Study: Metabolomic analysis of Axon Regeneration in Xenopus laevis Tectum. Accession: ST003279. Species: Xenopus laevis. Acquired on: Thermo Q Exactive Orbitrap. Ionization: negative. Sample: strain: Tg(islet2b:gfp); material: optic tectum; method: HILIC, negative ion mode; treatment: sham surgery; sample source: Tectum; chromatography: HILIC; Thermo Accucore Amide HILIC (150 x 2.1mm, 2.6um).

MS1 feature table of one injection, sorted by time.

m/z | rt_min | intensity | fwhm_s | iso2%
236.0807 | 1.84 | 8.5e3 | 7 | -
167.8360 | 1.84 | 8.5e3 | 19 | -
228.9940 | 1.84 | 8.4e3 | 6 | -
116.9275 | 1.84 | 8.3e3 | 8 | -
265.8512 | 1.84 | 8.2e3 | 9 | -
232.1091 | 1.84 | 8.1e3 | 7 | -
245.9474 | 1.84 | 7.8e3 | 9 | -
144.8940 | 1.84 | 7.8e3 | 9 | -
273.8275 | 1.84 | 7.4e3 | 14 | -
211.8306 | 1.84 | 7.1e3 | 9 | -
231.0710 | 1.84 | 6.8e3 | 5 | -
408.1795 | 1.84 | 6.5e3 | 9 | -
126.9349 | 1.84 | 6.5e3 | 5 | -
118.9297 | 1.84 | 6.4e3 | 9 | -
506.7081 | 1.84 | 6.3e3 | 15 | -
504.7114 | 1.84 | 6.0e3 | 9 | -
258.9161 | 1.84 | 5.9e3 | 9 | -
332.9224 | 1.84 | 5.9e3 | 13 | -
108.9345 | 1.84 | 5.8e3 | 4 | -
174.8643 | 1.84 | 5.8e3 | 9 | -
264.1357 | 1.84 | 5.8e3 | 7 | -
217.8654 | 1.84 | 5.7e3 | 7 | -
186.8971 | 1.84 | 5.7e3 | 13 | -
169.8733 | 1.84 | 5.6e3 | 5 | -
321.1029 | 1.84 | 5.6e3 | 10 | -
209.0614 | 1.84 | 5.5e3 | 8 | -
171.8704 | 1.84 | 5.4e3 | 7 | -
127.8963 | 1.84 | 5.3e3 | 16 | -
152.9246 | 1.84 | 5.3e3 | 12 | -
170.9436 | 1.84 | 5.2e3 | 8 | -
260.8163 | 1.84 | 5.2e3 | 9 | -
249.9424 | 1.84 | 5.1e3 | 9 | -
118.0135 | 1.84 | 5.1e3 | 5 | -
194.9239 | 1.84 | 5.1e3 | 9 | -
332.1232 | 1.84 | 4.9e3 | 8 | -
188.9327 | 1.84 | 4.9e3 | 9 | -
318.0875 | 1.84 | 4.8e3 | 14 | -
146.9075 | 1.84 | 4.8e3 | 7 | -
267.9532 | 1.84 | 4.7e3 | 8 | -
411.6535 | 1.84 | 4.7e3 | 9 | -
117.0184 | 1.84 | 4.7e3 | 8 | -
281.1259 | 1.84 | 4.7e3 | 8 | -
297.8694 | 1.84 | 4.5e3 | 10 | -
181.8993 | 1.84 | 4.3e3 | 7 | -
339.2003 | 1.84 | 4.1e3 | 10 | -
135.0749 | 1.84 | 3.9e3 | 7 | -
423.2076 | 1.84 | 3.8e3 | 10 | -
131.0352 | 1.84 | 3.8e3 | 14 | -
144.9225 | 1.84 | 3.8e3 | 9 | -
413.6503 | 1.84 | 3.7e3 | 18 | -
82.9707 | 1.86 | 6.6e4 | 15 | -
107.9927 | 1.86 | 6.0e4 | 5 | -
82.9529 | 1.86 | 3.0e4 | 4 | -
93.0067 | 1.86 | 2.9e4 | 4 | -
102.9557 | 1.86 | 1.4e4 | 4 | -
258.9849 | 1.86 | 1.0e4 | 27 | -
84.9499 | 1.86 | 8.2e3 | 4 | -
169.8329 | 1.86 | 5.2e3 | 25 | -
104.9528 | 1.86 | 5.1e3 | 6 | -
144.8927 | 1.86 | 4.8e3 | 10 | -
508.7051 | 1.86 | 4.1e3 | 15 | -
179.8619 | 1.86 | 3.8e3 | 19 | -
187.8605 | 1.90 | 1.2e5 | 3 | -
189.8576 | 1.90 | 7.0e4 | 3 | -
148.9517 | 1.91 | 1.5e4 | 20 | -
134.0461 | 1.91 | 7.0e3 | 4 | -
134.8650 | 1.98 | 1.2e5 | 5 | -
186.1031 | 1.98 | 4.0e4 | 6 | -
200.8050 | 1.98 | 2.7e4 | 14 | -
134.0462 | 1.98 | 2.2e4 | 4 | -
138.8592 | 1.98 | 1.7e4 | 4 | -
157.8717 | 1.98 | 1.7e4 | 6 | -
172.0832 | 1.98 | 1.2e4 | 12 | -
182.8100 | 1.98 | 1.1e4 | 4 | -
156.0558 | 1.98 | 7.9e3 | 5 | -
267.7483 | 1.98 | 7.1e3 | 7 | -
181.8368 | 1.98 | 6.7e3 | 5 | -
233.8083 | 1.98 | 5.4e3 | 6 | -
408.1794 | 1.98 | 5.1e3 | 13 | -
185.8651 | 1.98 | 4.2e3 | 5 | -
176.8167 | 2.00 | 1.1e5 | 7 | -
257.8194 | 2.00 | 5.7e4 | 5 | -
255.8223 | 2.00 | 5.6e4 | 5 | -
164.0041 | 2.00 | 4.1e4 | 12 | -
224.7627 | 2.00 | 3.5e4 | 12 | -
68.9944 | 2.00 | 3.3e4 | 7 | -
180.8129 | 2.00 | 3.0e4 | 12 | -
180.8117 | 2.00 | 3.0e4 | 12 | -
206.7890 | 2.00 | 2.7e4 | 10 | -
204.7911 | 2.00 | 2.2e4 | 7 | -
105.9593 | 2.00 | 2.0e4 | 12 | -
237.7650 | 2.00 | 2.0e4 | 12 | -
259.8165 | 2.00 | 1.9e4 | 5 | -
220.7666 | 2.00 | 1.8e4 | 10 | -
186.0014 | 2.00 | 1.5e4 | 6 | -
114.0163 | 2.00 | 1.4e4 | 12 | -
208.7861 | 2.00 | 1.2e4 | 5 | -
247.7496 | 2.00 | 1.1e4 | 10 | -
78.9176 | 2.00 | 1.1e4 | 6 | -
137.0082 | 2.00 | 1.0e4 | 10 | -
170.8702 | 2.00 | 9.6e3 | 5 | -
383.1575 | 2.00 | 9.1e3 | 10 | -
201.8212 | 2.00 | 7.6e3 | 13 | -
240.7609 | 2.00 | 6.7e3 | 12 | -
263.1152 | 2.00 | 6.6e3 | 12 | -
199.8231 | 2.00 | 6.5e3 | 5 | -
121.0033 | 2.00 | 6.0e3 | 12 | -
213.9823 | 2.00 | 5.6e3 | 36 | -
231.8105 | 2.00 | 5.3e3 | 5 | -
183.0061 | 2.00 | 4.4e3 | 7 | -
253.8269 | 2.00 | 4.4e3 | 4 | -
269.7461 | 2.00 | 3.7e3 | 13 | -
138.0046 | 2.02 | 1.9e4 | 9 | -
80.9156 | 2.02 | 1.0e4 | 7 | -
162.9816 | 2.04 | 9.9e4 | 17 | -
352.0729 | 2.04 | 4.9e4 | 16 | -
179.9800 | 2.04 | 5.8e3 | 23 | -
134.0462 | 2.05 | 3.5e4 | 4 | -
84.9894 | 2.05 | 1.9e4 | 14 | -
126.9213 | 2.05 | 1.7e4 | 8 | -
224.9826 | 2.05 | 1.7e4 | 16 | -
208.9875 | 2.05 | 9.4e3 | 21 | -
156.0558 | 2.05 | 6.6e3 | 4 | -
197.7998 | 2.07 | 4.4e3 | 7 | -
144.9909 | 2.09 | 2.0e4 | 10 | -
262.9762 | 2.09 | 7.2e3 | 32 | -
245.7525 | 2.11 | 9.1e4 | 13 | -
186.1031 | 2.11 | 5.0e4 | 5 | -
222.7646 | 2.11 | 4.8e4 | 10 | -
285.7079 | 2.11 | 4.7e4 | 12 | -
196.8109 | 2.11 | 4.6e4 | 6 | -
287.7055 | 2.11 | 4.0e4 | 12 | -
68.9944 | 2.11 | 3.3e4 | 16 | -
190.9280 | 2.11 | 3.0e4 | 4 | -
124.9233 | 2.11 | 3.0e4 | 6 | -
170.0232 | 2.11 | 2.8e4 | 4 | -
283.7100 | 2.11 | 2.4e4 | 10 | -
78.9176 | 2.11 | 2.2e4 | 4 | -
186.0014 | 2.11 | 1.9e4 | 5 | -
231.9316 | 2.11 | 1.7e4 | 4 | -
208.7862 | 2.11 | 1.6e4 | 6 | -
289.7031 | 2.11 | 1.6e4 | 10 | -
180.8991 | 2.11 | 1.2e4 | 4 | -
197.0425 | 2.11 | 1.0e4 | 5 | -
226.7607 | 2.11 | 9.5e3 | 10 | -
255.0157 | 2.11 | 9.3e3 | 6 | -
249.0994 | 2.11 | 9.2e3 | 12 | -
321.1030 | 2.11 | 6.9e3 | 10 | -
368.0842 | 2.11 | 5.8e3 | 8 | -
250.7390 | 2.11 | 5.3e3 | 7 | -
251.7869 | 2.11 | 4.9e3 | 5 | -
136.9089 | 2.11 | 4.4e3 | 8 | -
288.0877 | 2.11 | 3.7e3 | 7 | -
82.9529 | 2.12 | 3.6e4 | 4 | -
93.0067 | 2.12 | 1.9e4 | 4 | -
84.9499 | 2.18 | 2.5e4 | 3 | -
311.1690 | 2.18 | 4.8e3 | 17 | -
231.9456 | 2.18 | 4.7e3 | 9 | -
176.8167 | 2.19 | 1.3e5 | 4 | -
82.9529 | 2.19 | 1.2e5 | 4 | -
205.8393 | 2.19 | 1.0e5 | 4 | -
256.0497 | 2.19 | 1.0e5 | 4 | -
207.8364 | 2.19 | 1.0e5 | 4 | -
134.0462 | 2.19 | 9.8e4 | 3 | -
136.8621 | 2.19 | 9.5e4 | 4 | -
82.9707 | 2.19 | 9.1e4 | 3 | -
252.0144 | 2.19 | 8.8e4 | 4 | 97
164.8354 | 2.19 | 8.7e4 | 4 | -
255.8223 | 2.19 | 8.2e4 | 4 | -
214.1347 | 2.19 | 8.0e4 | 9 | -
257.8194 | 2.19 | 7.9e4 | 3 | -
186.1031 | 2.19 | 7.6e4 | 4 | -
139.0010 | 2.19 | 7.6e4 | 5 | -
148.0065 | 2.19 | 7.4e4 | 4 | -
170.0232 | 2.19 | 6.4e4 | 3 | -
126.9213 | 2.19 | 5.5e4 | 4 | -
124.9234 | 2.19 | 5.2e4 | 4 | -
196.8109 | 2.19 | 5.1e4 | 5 | -
107.9927 | 2.19 | 4.7e4 | 3 | -
190.9280 | 2.19 | 4.5e4 | 3 | -
180.8129 | 2.19 | 4.4e4 | 4 | -
80.9156 | 2.19 | 4.3e4 | 4 | -
128.9586 | 2.19 | 4.3e4 | 3 | -
187.8605 | 2.19 | 4.2e4 | 4 | -
381.1605 | 2.19 | 4.2e4 | 4 | -
78.9176 | 2.19 | 3.6e4 | 4 | -
136.8610 | 2.19 | 3.5e4 | 4 | -
180.9725 | 2.19 | 3.5e4 | 4 | -
259.8165 | 2.19 | 3.3e4 | 4 | -
204.7912 | 2.19 | 3.3e4 | 3 | -
209.8335 | 2.19 | 3.2e4 | 4 | -
191.0000 | 2.19 | 3.1e4 | 19 | -
135.9700 | 2.19 | 3.1e4 | 4 | -
206.7889 | 2.19 | 3.1e4 | 4 | -
197.0425 | 2.19 | 3.0e4 | 4 | -
258.0468 | 2.19 | 3.0e4 | 4 | -
123.9011 | 2.19 | 2.7e4 | 4 | -
231.9316 | 2.19 | 2.5e4 | 3 | -
172.0834 | 2.19 | 2.4e4 | 3 | -
180.0521 | 2.19 | 2.3e4 | 4 | -
180.8991 | 2.19 | 2.1e4 | 3 | -
172.0203 | 2.19 | 1.8e4 | 4 | -
248.9606 | 2.19 | 1.8e4 | 4 | -
129.9748 | 2.19 | 1.8e4 | 4 | -
182.8100 | 2.19 | 1.7e4 | 4 | -
260.1408 | 2.19 | 1.7e4 | 4 | -
158.8459 | 2.19 | 1.6e4 | 4 | -
211.0648 | 2.19 | 1.6e4 | 4 | -
250.1118 | 2.19 | 1.6e4 | 4 | -
157.8716 | 2.19 | 1.6e4 | 4 | -
422.2306 | 2.19 | 1.5e4 | 4 | -
383.1576 | 2.19 | 1.5e4 | 4 | -
160.8429 | 2.19 | 1.5e4 | 5 | -
138.8592 | 2.19 | 1.4e4 | 3 | -
102.9557 | 2.19 | 1.4e4 | 3 | -
170.8702 | 2.19 | 1.3e4 | 3 | -
245.9474 | 2.19 | 1.3e4 | 4 | -
189.9311 | 2.19 | 1.2e4 | 4 | -
277.1309 | 2.19 | 1.2e4 | 4 | -
222.0801 | 2.19 | 1.1e4 | 4 | -
199.7996 | 2.19 | 1.0e4 | 9 | -
215.9711 | 2.19 | 9.9e3 | 5 | -
118.0136 | 2.19 | 9.6e3 | 4 | -
325.1846 | 2.19 | 9.6e3 | 4 | -
834.5094 | 2.19 | 9.5e3 | 4 | -
249.0994 | 2.19 | 9.2e3 | 4 | -
264.9348 | 2.19 | 9.1e3 | 6 | -
135.0038 | 2.19 | 8.8e3 | 12 | -
161.8416 | 2.19 | 8.7e3 | 4 | -
301.7696 | 2.19 | 8.6e3 | 8 | -
156.0558 | 2.19 | 8.5e3 | 5 | -
316.9482 | 2.19 | 8.4e3 | 8 | -
166.8325 | 2.19 | 7.5e3 | 4 | -
258.8191 | 2.19 | 7.5e3 | 6 | -
299.7719 | 2.19 | 7.3e3 | 14 | -
196.9466 | 2.19 | 7.2e3 | 8 | -
181.8369 | 2.19 | 7.2e3 | 4 | -
157.8702 | 2.19 | 6.8e3 | 4 | -
263.1153 | 2.19 | 6.5e3 | 4 | -
267.9532 | 2.19 | 6.5e3 | 8 | -
427.1080 | 2.19 | 6.4e3 | 8 | -
163.8387 | 2.19 | 6.3e3 | 4 | -
135.0190 | 2.19 | 6.3e3 | 14 | -
321.1031 | 2.19 | 6.0e3 | 4 | -
159.8687 | 2.19 | 5.7e3 | 4 | -
251.7869 | 2.19 | 5.4e3 | 7 | -
339.2003 | 2.19 | 5.2e3 | 4 | -
408.1793 | 2.19 | 5.2e3 | 4 | -
256.8220 | 2.19 | 5.1e3 | 13 | -
182.8961 | 2.19 | 5.0e3 | 18 | -
118.9297 | 2.19 | 4.8e3 | 3 | -
384.9357 | 2.19 | 4.7e3 | 5 | -
104.9527 | 2.19 | 4.7e3 | 7 | -
236.0807 | 2.19 | 4.5e3 | 17 | -
772.5298 | 2.19 | 4.5e3 | 5 | -
119.9459 | 2.19 | 4.5e3 | 9 | -
192.9284 | 2.19 | 4.5e3 | 3 | -
162.9021 | 2.19 | 4.4e3 | 4 | -
117.0183 | 2.19 | 4.3e3 | 9 | -
197.9628 | 2.19 | 3.8e3 | 15 | -
220.0997 | 2.19 | 3.8e3 | 3 | -
82.9529 | 2.28 | 1.2e5 | 4 | -
82.9707 | 2.28 | 8.2e4 | 4 | -
134.0462 | 2.28 | 7.9e4 | 6 | -
107.9927 | 2.28 | 4.4e4 | 4 | -
93.0067 | 2.28 | 3.4e4 | 4 | -
137.0082 | 2.28 | 2.5e4 | 3 | -
190.9280 | 2.28 | 2.3e4 | 3 | -
197.8131 | 2.28 | 1.3e4 | 7 | -
172.0204 | 2.28 | 1.3e4 | 5 | -
102.9557 | 2.28 | 1.1e4 | 4 | -
346.1870 | 2.28 | 4.3e3 | 21 | -
176.8167 | 2.30 | 7.7e4 | 13 | -
198.8080 | 2.30 | 4.9e4 | 7 | -
164.8354 | 2.30 | 4.4e4 | 9 | -
84.9500 | 2.30 | 3.8e4 | 4 | -
180.9725 | 2.30 | 3.1e4 | 8 | -
128.9586 | 2.30 | 3.0e4 | 7 | -
170.0232 | 2.30 | 3.0e4 | 7 | -
187.8605 | 2.30 | 1.8e4 | 8 | -
129.9748 | 2.30 | 1.6e4 | 7 | -
248.9606 | 2.30 | 1.6e4 | 5 | -
138.0046 | 2.30 | 1.5e4 | 7 | -
197.0425 | 2.30 | 1.3e4 | 6 | -
138.8592 | 2.30 | 1.3e4 | 5 | -
248.0402 | 2.30 | 1.1e4 | 10 | -
118.0135 | 2.30 | 8.5e3 | 5 | -
156.0559 | 2.30 | 6.8e3 | 6 | -
218.0084 | 2.30 | 6.1e3 | 12 | -
162.8384 | 2.32 | 1.4e5 | 4 | -
139.0010 | 2.32 | 4.3e4 | 4 | -
193.8151 | 2.35 | 9.2e4 | 4 | -
82.9707 | 2.35 | 6.4e4 | 6 | -
172.0838 | 2.35 | 1.2e4 | 6 | -
214.1347 | 2.37 | 7.2e4 | 5 | -
160.8416 | 2.37 | 5.6e4 | 4 | -
84.9894 | 2.37 | 1.8e4 | 4 | -
199.7993 | 2.37 | 4.4e3 | 6 | -
156.0559 | 2.38 | 1.1e4 | 4 | -
199.8092 | 2.38 | 4.4e3 | 15 | -
68.9945 | 2.42 | 3.3e4 | 4 | -
105.0181 | 2.42 | 6.0e3 | 7 | -
214.1347 | 2.44 | 1.4e5 | 4 | -
193.8151 | 2.44 | 1.3e5 | 5 | -
134.0462 | 2.44 | 1.2e5 | 4 | -
136.8621 | 2.44 | 1.2e5 | 9 | -
186.1031 | 2.44 | 1.1e5 | 9 | -
200.1189 | 2.44 | 1.1e5 | 6 | -
148.0065 | 2.44 | 6.0e4 | 13 | -
139.0010 | 2.44 | 5.8e4 | 7 | -
173.0844 | 2.44 | 5.6e4 | 7 | -
155.8733 | 2.44 | 5.2e4 | 7 | -
164.8354 | 2.44 | 5.1e4 | 12 | -
196.8109 | 2.44 | 5.0e4 | 8 | -
172.0834 | 2.44 | 3.9e4 | 4 | -
136.8610 | 2.44 | 3.8e4 | 10 | -
123.9010 | 2.44 | 3.7e4 | 4 | -
128.9586 | 2.44 | 3.6e4 | 4 | -
172.0842 | 2.44 | 3.6e4 | 5 | -
200.8051 | 2.44 | 3.3e4 | 20 | -
191.0000 | 2.44 | 3.2e4 | 5 | -
135.9701 | 2.44 | 3.1e4 | 13 | -
190.9280 | 2.44 | 2.7e4 | 8 | -
248.9606 | 2.44 | 2.4e4 | 4 | -
231.9316 | 2.44 | 2.3e4 | 5 | -
221.8003 | 2.44 | 2.2e4 | 7 | -
138.8592 | 2.44 | 2.2e4 | 4 | -
186.0014 | 2.44 | 2.1e4 | 9 | -
157.8717 | 2.44 | 2.1e4 | 12 | -
144.9909 | 2.44 | 2.0e4 | 21 | -
156.0559 | 2.44 | 1.9e4 | 3 | -
223.7983 | 2.44 | 1.9e4 | 5 | -
180.0521 | 2.44 | 1.9e4 | 5 | -
138.0046 | 2.44 | 1.7e4 | 8 | -
125.8992 | 2.44 | 1.5e4 | 9 | -
197.8027 | 2.44 | 1.5e4 | 6 | -
225.7955 | 2.44 | 1.5e4 | 4 | -
157.8703 | 2.44 | 1.5e4 | 4 | -
105.9593 | 2.44 | 1.4e4 | 17 | -
125.8981 | 2.44 | 1.4e4 | 6 | -
112.9824 | 2.44 | 1.3e4 | 14 | -
180.8990 | 2.44 | 1.3e4 | 4 | -
248.0402 | 2.44 | 1.2e4 | 4 | -
245.9474 | 2.44 | 1.2e4 | 4 | -
195.8056 | 2.44 | 1.2e4 | 13 | -
392.1927 | 2.44 | 1.2e4 | 6 | -
236.0959 | 2.44 | 9.9e3 | 13 | -
159.8686 | 2.44 | 7.4e3 | 8 | -
267.7483 | 2.44 | 7.0e3 | 6 | -
231.9455 | 2.44 | 6.9e3 | 6 | -
219.0904 | 2.44 | 6.5e3 | 10 | -
142.8957 | 2.44 | 6.5e3 | 13 | -
172.0934 | 2.44 | 6.2e3 | 6 | -
287.1517 | 2.44 | 5.4e3 | 5 | -
265.7502 | 2.44 | 5.0e3 | 12 | -
261.1440 | 2.44 | 4.4e3 | 5 | -
238.9317 | 2.44 | 4.4e3 | 7 | -
307.9610 | 2.44 | 4.0e3 | 15 | -
227.7934 | 2.44 | 3.8e3 | 4 | -
222.8112 | 2.44 | 3.8e3 | 8 | -
131.0347 | 2.44 | 3.7e3 | 22 | -
158.0715 | 2.44 | 3.7e3 | 12 | -
746.5142 | 2.44 | 3.7e3 | 21 | -
84.9499 | 2.49 | 3.3e4 | 8 | -
181.0360 | 2.49 | 8.2e3 | 6 | -
137.0082 | 2.51 | 3.8e4 | 3 | -
107.9927 | 2.52 | 4.9e4 | 4 | -
128.9586 | 2.52 | 4.1e4 | 4 | -
180.9726 | 2.52 | 3.1e4 | 6 | -
105.0182 | 2.52 | 1.4e4 | 3 | -
102.9557 | 2.52 | 1.2e4 | 4 | -
118.0135 | 2.52 | 9.4e3 | 10 | -
196.9467 | 2.52 | 8.2e3 | 5 | -
158.8458 | 2.52 | 6.4e3 | 13 | -
159.9936 | 2.52 | 6.0e3 | 58 | -
130.9557 | 2.52 | 5.6e3 | 4 | -
134.8640 | 2.54 | 1.5e5 | 8 | -
134.0463 | 2.54 | 4.4e4 | 9 | -
196.8109 | 2.54 | 2.9e4 | 17 | -
164.0041 | 2.54 | 2.0e4 | 5 | -
129.9748 | 2.54 | 1.8e4 | 6 | -
422.2306 | 2.54 | 1.3e4 | 16 | -
316.9482 | 2.54 | 1.1e4 | 6 | -
325.1848 | 2.54 | 9.5e3 | 6 | -
264.9349 | 2.54 | 8.6e3 | 6 | -
189.9311 | 2.54 | 8.6e3 | 16 | -
146.9378 | 2.54 | 8.2e3 | 4 | -
170.8702 | 2.54 | 7.1e3 | 10 | -
332.9224 | 2.54 | 5.8e3 | 6 | -
384.9359 | 2.54 | 4.9e3 | 24 | -
279.0392 | 2.54 | 4.3e3 | 18 | -
748.5297 | 2.54 | 4.0e3 | 30 | -
91.0044 | 2.56 | 2.0e4 | 6 | -
134.8639 | 2.61 | 1.4e5 | 5 | -
139.0010 | 2.61 | 4.0e4 | 12 | -
178.8149 | 2.61 | 2.6e4 | 9 | -
129.9748 | 2.61 | 2.1e4 | 4 | -
254.0123 | 2.61 | 1.6e4 | 9 | -
197.8129 | 2.61 | 1.2e4 | 5 | -
790.5406 | 2.61 | 7.6e3 | 15 | -
